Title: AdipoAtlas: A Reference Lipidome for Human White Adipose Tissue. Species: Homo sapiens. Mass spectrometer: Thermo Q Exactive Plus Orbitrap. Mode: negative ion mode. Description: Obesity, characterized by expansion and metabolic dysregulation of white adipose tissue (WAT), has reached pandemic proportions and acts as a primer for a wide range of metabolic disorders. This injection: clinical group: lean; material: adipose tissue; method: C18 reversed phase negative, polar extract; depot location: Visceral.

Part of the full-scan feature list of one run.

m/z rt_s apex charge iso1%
372.901 1273 4.5e4 - -
644.851 1273 4.0e4 - -
512.878 1274 4.7e4 - -
582.881 1275 2.5e5 - -
160.976 1275 1.8e5 - -
718.856 1275 6.3e4 - -
786.843 1275 4.4e4 - -
146.966 1275 4.2e4 - -
588.898 1275 3.2e5 - -
885.707 1275 1.4e5 - -
508.876 1275 7.2e4 - -
646.856 1275 6.5e4 - -
288.936 1275 6.3e4 - -
401.925 1275 6.1e4 - -
898.691 1275 5.4e4 - -
521.914 1275 5.1e4 1 42
640.839 1275 4.0e4 - -
681.614 1277 5.7e4 1 59
694.637 1278 1.1e5 1 53
886.710 1278 7.7e4 1 33
664.625 1279 1.2e6 1 48
654.596 1279 1.6e5 1 45
160.976 1281 1.7e5 - -
123.902 1282 4.5e4 - -
706.635 1282 1.2e5 1 42
846.659 1282 1.1e5 1 50
856.688 1283 4.7e5 1 51
849.662 1283 9.8e4 1 50
924.676 1283 9.3e4 1 55
847.690 1283 6.9e4 - -
918.653 1283 4.5e4 - -
115.021 1286 9.1e4 - -
927.678 1287 9.5e5 1 53
862.700 1287 1.3e5 - -
1131.640 1287 1.1e5 - -
799.666 1287 7.6e4 1 73
669.624 1287 6.8e4 - -
847.691 1287 5.2e4 - -
989.649 1287 5.1e4 - -
1057.636 1287 4.6e4 - -
